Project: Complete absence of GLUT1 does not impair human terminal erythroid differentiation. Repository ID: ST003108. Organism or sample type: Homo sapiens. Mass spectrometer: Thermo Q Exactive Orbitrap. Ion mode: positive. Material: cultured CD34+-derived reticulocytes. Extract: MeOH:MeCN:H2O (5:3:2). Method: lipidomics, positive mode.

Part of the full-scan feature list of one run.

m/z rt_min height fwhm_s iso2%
622.8534 0.28 1.0e6 5 -
318.8862 0.28 1.0e6 6 -
231.1201 0.28 9.2e5 5 -
136.0480 0.28 9.0e5 5 -
624.8511 0.28 8.7e5 5 -
474.8218 0.28 8.2e5 5 -
476.8189 0.28 8.1e5 5 -
225.1094 0.28 8.0e5 7 -
608.8772 0.28 7.6e5 5 -
606.8796 0.28 6.9e5 5 -
318.8028 0.28 6.6e5 7 -
189.0523 0.28 6.2e5 5 -
227.0500 0.28 5.7e5 7 -
320.7999 0.28 5.0e5 6 -
240.8596 0.28 4.5e5 7 -
260.9276 0.30 1.5e7 6 39
408.9596 0.30 6.1e6 5 -
490.9628 0.30 5.4e6 5 32
276.9016 0.30 5.0e6 5 -
424.9335 0.30 4.7e6 6 36
506.9370 0.30 4.5e6 6 36
572.9659 0.30 3.3e6 5 -
482.8924 0.30 2.7e6 5 -
588.9397 0.30 2.7e6 5 -
225.0343 0.30 2.7e6 8 -
215.1253 0.30 2.5e6 5 -
278.8990 0.30 2.2e6 6 -
326.9567 0.30 1.9e6 6 -
484.8892 0.30 1.9e6 5 -
522.9109 0.30 1.8e6 5 -
564.8953 0.30 1.7e6 5 -
440.9076 0.30 1.7e6 5 -
548.9213 0.30 1.7e6 6 -
410.9564 0.30 1.7e6 5 -
654.9685 0.30 1.7e6 4 -
646.8981 0.30 1.5e6 4 -
342.9307 0.30 1.5e6 6 -
566.8926 0.30 1.3e6 5 -
498.8664 0.30 1.2e6 5 -
292.8754 0.30 1.2e6 4 -
241.0083 0.30 1.1e6 6 -
550.9185 0.30 1.1e6 5 -
752.9451 0.30 1.1e6 5 -
630.9241 0.30 1.0e6 5 -
590.9376 0.30 9.7e5 5 -
574.9632 0.30 9.6e5 4 -
736.9714 0.30 9.3e5 4 -
251.1253 0.30 8.5e5 5 -
580.8691 0.30 8.3e5 4 -
500.8629 0.30 8.2e5 4 -
176.0405 0.30 8.1e5 6 -
662.8716 0.30 7.5e5 4 -
416.8630 0.30 6.9e5 5 -
299.0087 0.30 6.6e5 6 -
656.9662 0.30 6.5e5 4 -
294.8730 0.30 6.4e5 5 -
328.9536 0.30 6.3e5 5 -
582.8667 0.30 6.2e5 4 -
418.8601 0.30 6.2e5 4 -
389.0402 0.30 6.2e5 5 -
344.9276 0.30 5.8e5 5 -
672.9407 0.30 5.7e5 5 -
246.8673 0.30 5.1e5 7 -
358.9044 0.30 4.8e5 5 -
165.0133 0.30 4.5e5 6 -
182.9020 0.30 3.8e5 7 -
284.0092 0.30 3.6e5 5 -
247.0163 0.30 2.7e5 5 -
268.9981 0.32 8.1e7 5 1
284.9720 0.32 3.9e7 5 7
186.9952 0.32 3.1e7 7 -
433.0042 0.32 2.0e7 5 -
448.9780 0.32 1.4e7 5 -
515.0074 0.32 1.3e7 5 -
202.9691 0.32 1.2e7 6 7
351.0011 0.32 1.0e7 5 -
366.9751 0.32 9.7e6 5 6
530.9813 0.32 8.8e6 5 8
300.9460 0.32 7.0e6 5 16
597.0102 0.32 5.6e6 5 -
180.9037 0.32 5.2e6 8 -
464.9522 0.32 4.4e6 5 14
612.9840 0.32 4.0e6 5 -
136.9401 0.32 3.8e6 6 -
218.9431 0.32 3.1e6 6 -
679.0130 0.32 3.0e6 5 -
273.1669 0.32 3.0e6 4 -
546.9552 0.32 3.0e6 5 17
382.9490 0.32 2.7e6 5 -
350.9178 0.32 2.3e6 5 -
694.9867 0.32 2.1e6 5 -
196.8777 0.32 1.7e6 9 -
670.9423 0.32 1.6e6 5 -
366.8918 0.32 1.5e6 6 -
628.9577 0.32 1.5e6 5 -
604.9135 0.32 1.3e6 5 -
342.8473 0.32 1.2e6 6 -
326.8733 0.32 1.2e6 6 -
776.9893 0.32 1.2e6 4 -
246.9330 0.32 1.1e6 7 -
226.9876 0.32 1.1e6 5 -
710.9604 0.32 1.0e6 4 -
686.9160 0.32 9.3e5 5 -
316.9200 0.32 8.5e5 4 -
524.9074 0.32 7.7e5 5 -
442.9047 0.32 7.1e5 5 -
562.9291 0.32 7.1e5 4 -
480.9262 0.32 6.8e5 4 -
328.9358 0.32 6.8e5 6 -
344.9101 0.32 6.4e5 5 -
146.0187 0.32 5.9e5 7 -
612.9006 0.32 5.8e5 4 -
289.1407 0.32 5.5e5 7 -
138.9382 0.32 5.4e5 5 -
220.9412 0.32 5.4e5 5 -
382.8655 0.32 5.1e5 5 -
358.8210 0.32 4.9e5 6 -
508.9158 0.32 4.7e5 4 -
262.8415 0.32 4.6e5 5 -
492.9419 0.32 4.5e5 4 -
344.8444 0.32 4.2e5 6 -
384.9467 0.32 4.0e5 4 -
328.8702 0.32 3.7e5 5 -
254.9826 0.32 3.5e5 5 -
320.8652 0.32 3.4e5 6 -
694.9044 0.32 3.3e5 4 -
198.8759 0.32 2.9e5 6 -
204.9225 0.32 2.9e5 6 -
628.8737 0.32 2.5e5 4 -
306.8702 0.32 2.5e5 5 -
334.7766 0.32 2.3e5 5 -
304.8914 0.32 2.2e5 5 -
267.0967 0.34 2.4e6 4 -
142.9480 0.34 2.2e6 13 -
331.2087 0.34 1.5e6 4 -
292.9592 0.34 1.4e6 5 -
144.9273 0.34 1.1e6 5 -
308.9332 0.34 1.0e6 5 -
128.9535 0.34 9.6e5 5 -
262.9068 0.34 8.9e5 7 -
242.9617 0.34 6.6e5 5 -
158.9219 0.34 4.1e5 9 -
347.1827 0.34 4.0e5 4 -
191.0765 0.34 3.7e5 9 -
379.1308 0.34 2.3e5 6 -
220.8964 0.34 2.2e5 4 -
177.0609 0.34 1.9e5 6 -
349.1619 0.36 3.5e5 5 -
315.1556 0.36 2.7e5 4 -
329.0068 0.36 2.4e5 17 -
237.1458 0.36 2.2e5 4 -
275.1637 0.36 2.2e5 5 -
450.0181 0.36 2.0e5 9 -
183.9745 0.36 1.9e5 8 -
309.1461 0.36 1.7e5 4 -
397.1409 0.36 1.6e5 6 -
311.1850 0.38 5.1e6 4 -
333.1670 0.38 4.1e6 5 -
355.1488 0.38 2.1e6 5 -
349.1410 0.38 1.5e6 5 -
371.1228 0.38 1.1e6 5 -
209.1172 0.38 8.7e5 5 -
237.1120 0.38 7.5e5 4 -
437.1520 0.38 7.0e5 5 -
293.1737 0.38 6.6e5 5 -
453.1258 0.38 4.9e5 5 -
308.0909 0.38 4.0e5 13 -
519.1551 0.38 3.4e5 5 -
331.1514 0.38 2.4e5 4 -
247.0039 0.38 2.2e5 17 -
535.1289 0.38 2.1e5 5 -
613.1588 0.38 2.0e5 12 -
353.1335 0.38 1.8e5 5 -
529.9860 0.38 1.7e5 13 -
379.1514 0.40 1.4e6 4 -
295.1901 0.40 1.2e6 6 -
267.1226 0.40 4.2e5 4 -
341.1957 0.40 2.2e5 4 -
508.0030 0.42 2.6e5 39 -
428.0365 0.42 2.2e5 29 -
312.2167 0.42 2.2e5 4 -
219.1016 0.42 2.2e5 4 -
333.1463 0.42 2.0e5 8 -
321.1670 0.42 1.5e5 5 -
339.1542 0.44 6.5e6 5 -
355.1281 0.44 2.5e6 5 7
353.0922 0.44 1.6e6 5 -
421.1571 0.44 1.4e6 5 -
189.0862 0.44 1.2e6 5 -
271.0891 0.44 8.6e5 5 -
437.1312 0.44 8.0e5 5 -
369.0662 0.44 6.7e5 5 -
503.1603 0.44 6.4e5 5 -
435.0954 0.44 5.5e5 5 -
517.0985 0.44 4.3e5 4 -
397.1128 0.44 4.1e5 5 -
287.0631 0.44 3.3e5 4 -
451.0692 0.44 3.1e5 4 -
371.1021 0.44 3.0e5 6 -
519.1346 0.44 2.8e5 5 -
413.0868 0.44 2.3e5 5 -
599.1013 0.44 2.3e5 5 -
533.0723 0.44 2.0e5 5 -
161.0961 0.44 2.0e5 5 -
165.0546 0.44 1.9e5 4 -
585.1634 0.44 1.9e5 5 -
352.2482 0.49 8.3e5 5 -
467.2042 0.49 4.9e5 5 -
374.2301 0.49 3.3e5 4 -
451.2300 0.49 1.6e5 7 -
423.1778 0.51 3.6e5 5 -
451.2092 0.51 2.3e5 7 -
239.1277 0.53 7.2e5 5 -
317.1723 0.53 6.5e5 12 -
445.2331 0.53 5.9e5 5 -
425.1359 0.53 5.4e5 5 -
221.1173 0.53 3.4e5 5 -
140.1046 0.53 1.7e5 17 -
262.9819 0.53 1.7e5 19 -
225.1484 0.55 1.8e6 5 -
247.1304 0.55 3.8e5 5 -
344.9841 0.55 2.0e5 21 -
367.1080 0.57 4.4e5 6 -
285.1051 0.57 3.2e5 5 -
383.0820 0.57 1.9e5 8 -
341.1752 0.59 5.7e5 5 -
357.1491 0.59 3.1e5 4 -
366.2635 0.62 8.2e5 4 -
289.1771 0.62 3.8e5 4 -
404.2193 0.62 3.6e5 4 -
569.1682 0.62 3.5e5 9 -
281.1745 0.62 2.0e5 6 -
249.1847 0.62 1.9e5 15 -
323.1589 0.64 2.4e7 6 2
296.2217 0.64 2.3e7 5 2
601.3469 0.64 9.9e6 4 8
339.1329 0.64 9.8e6 6 6
301.1768 0.64 4.9e6 5 -
317.1511 0.64 4.1e6 6 7
617.3206 0.64 3.5e6 4 10
639.3025 0.64 1.8e6 5 11
167.0701 0.64 1.7e6 5 -
421.1358 0.64 1.6e6 8 -
355.1067 0.64 1.4e6 6 14
424.3163 0.64 8.0e5 5 -
381.1175 0.64 6.9e5 5 32
227.1275 0.64 6.0e5 6 -
223.1326 0.64 5.8e5 5 -
364.1854 0.64 5.6e5 5 -
443.1178 0.64 5.6e5 6 -
579.3516 0.64 4.5e5 4 -
681.2871 0.64 4.4e5 5 -
595.3299 0.64 4.3e5 4 -
397.0915 0.64 3.7e5 5 35
633.2945 0.64 3.4e5 4 -
655.2765 0.64 3.0e5 5 -
697.2609 0.64 2.5e5 5 -
377.1385 0.64 2.3e5 5 -
388.2449 0.64 2.2e5 5 -
408.1364 0.64 1.8e5 5 -
219.1741 0.64 1.7e5 9 -
439.0761 0.64 1.6e5 5 -
149.6935 0.64 1.6e5 5 -
501.0759 0.64 1.6e5 5 -
623.3286 0.66 3.7e6 5 9
149.0596 0.66 6.9e5 5 -
283.1901 0.66 6.3e5 5 -
923.4980 0.66 6.3e5 5 -
361.1855 0.66 3.9e5 5 -
377.1630 0.66 3.5e5 5 -
376.1413 0.66 2.9e5 5 -
939.4718 0.66 2.9e5 5 -
358.1685 0.66 2.7e5 5 -
459.0917 0.66 2.2e5 5 -
721.3060 0.66 1.8e5 5 -
399.1444 0.66 1.5e5 8 -
405.1620 0.68 3.3e6 9 -
487.1652 0.68 1.2e6 9 -
503.1391 0.68 5.9e5 9 -
585.1421 0.70 1.8e5 9 -
473.2644 0.72 1.1e6 5 -
415.2112 0.72 2.2e5 5 -
453.1667 0.72 1.9e5 8 -
268.9980 0.74 1.8e6 12 -
195.1014 0.74 3.3e5 5 -
267.1222 0.76 3.4e7 5 1
341.1953 0.76 1.8e7 5 3
435.2137 0.76 1.4e7 5 6
419.2396 0.76 1.4e7 5 4
414.2843 0.76 1.4e7 5 4
285.1327 0.76 1.3e7 5 2
397.2579 0.76 1.2e7 5 4
323.1847 0.76 8.4e6 5 2
455.3108 0.76 2.3e6 5 -
259.1689 0.76 1.7e6 5 -
186.9952 0.76 1.0e6 13 -
379.2472 0.76 9.0e5 4 -
501.2430 0.76 4.6e5 4 -
163.1111 0.76 4.5e5 5 -
395.2424 0.76 3.4e5 5 -
358.2216 0.76 3.1e5 4 -
417.2243 0.76 2.8e5 5 -
219.1738 0.76 2.8e5 5 -
594.1596 0.76 2.8e5 4 -
202.9691 0.76 2.7e5 14 -
205.1220 0.76 2.4e5 6 -
442.3156 0.76 1.8e5 4 -
165.0509 0.79 4.2e5 55 13
158.1652 0.79 2.8e5 40 -
357.2782 0.79 2.0e5 5 -
247.0038 0.79 1.8e5 32 -
140.0018 0.79 1.7e5 72 -
146.1652 0.79 1.6e5 76 -
343.2951 0.81 4.6e6 5 -
240.2318 0.81 1.6e6 5 -
365.2771 0.81 7.3e5 5 -
381.2509 0.81 5.7e5 5 -
370.2586 0.83 9.3e5 5 -
391.1878 0.83 4.2e5 5 -
375.2139 0.83 3.8e5 5 -
223.0964 0.83 3.0e5 5 -
241.1068 0.83 2.7e5 5 -
467.3957 0.89 2.3e5 8 -
420.3318 0.92 1.9e5 7 -
540.4372 0.94 2.0e5 4 -
271.2267 0.94 1.6e5 17 -
200.2373 0.96 2.2e5 7 -
223.0637 0.98 3.1e5 5 -
214.2530 1.07 1.1e6 7 -
199.9991 1.07 4.5e5 107 -
181.0284 1.07 3.4e5 69 -
244.1393 1.07 3.2e5 121 -
304.2999 1.13 7.1e5 7 -
230.2480 1.13 4.2e5 5 -
377.1967 1.20 2.3e5 5 -
460.2938 1.24 1.3e6 5 -
468.3895 1.24 1.1e6 4 -
495.4269 1.24 1.0e6 4 -
319.2843 1.24 8.6e5 4 -
512.4158 1.24 8.3e5 4 -
336.3107 1.24 6.8e5 4 -
416.2676 1.24 5.9e5 4 -
492.3895 1.24 4.2e5 5 -
437.3738 1.24 3.7e5 4 -
448.3633 1.26 7.2e5 5 -
184.0819 1.26 6.7e5 96 -
489.3900 1.26 2.2e5 5 -
371.3269 1.28 2.9e6 4 -
268.2635 1.28 6.7e5 4 -
219.2108 1.28 2.1e5 7 -
301.1411 1.31 3.0e5 17 -
267.1720 1.31 1.9e5 5 -
550.2778 1.35 1.8e5 16 -
882.5683 1.37 1.7e5 7 -
228.2686 1.42 5.3e5 5 -
541.3524 1.44 4.3e5 5 -
424.3419 1.48 5.1e6 4 -
448.3421 1.48 1.2e6 7 -
332.3311 1.50 9.6e5 7 -
380.2559 1.50 5.3e5 12 -
452.2771 1.50 1.8e5 5 -
297.0825 1.52 3.5e5 5 -
351.3369 1.52 2.6e5 4 -
223.0636 1.52 1.9e5 5 -
242.2841 1.55 1.2e6 5 -
544.3399 1.55 4.1e5 7 -
520.3398 1.57 3.5e6 5 5
526.2931 1.57 3.9e5 5 -
502.2927 1.59 1.9e6 7 5
258.2791 1.59 1.3e6 5 -
483.2732 1.59 1.9e5 5 -
400.3420 1.61 7.7e6 4 -
281.2950 1.61 2.7e6 4 -
478.2929 1.61 3.9e5 5 -
600.4679 1.61 1.9e5 5 -
382.2715 1.61 1.8e5 13 -
314.3415 1.61 1.8e5 4 -
466.3292 1.61 1.8e5 7 -
556.4418 1.63 2.1e5 5 -
328.3208 1.65 9.2e5 4 -
512.4157 1.65 2.4e5 7 -
620.4061 1.65 1.6e5 4 -
399.3579 1.68 1.3e6 5 -
528.3083 1.68 3.7e5 7 -
284.3310 1.68 3.6e5 5 -
468.3895 1.68 2.3e5 7 -
496.3392 1.70 1.9e7 4 5
426.3572 1.70 1.3e7 4 -
518.3212 1.70 7.9e5 4 -
466.2926 1.70 6.7e5 5 -
546.3551 1.70 3.8e5 4 -
299.3054 1.70 2.1e5 4 -
326.3778 1.72 9.0e5 7 -
402.3574 1.72 6.2e5 5 -
331.3104 1.72 4.9e5 5 -
526.4312 1.72 2.1e5 13 -
372.3471 1.72 1.9e5 4 -
424.3629 1.72 1.6e5 7 -
454.2927 1.74 7.9e5 4 -
570.4573 1.74 1.7e5 12 -
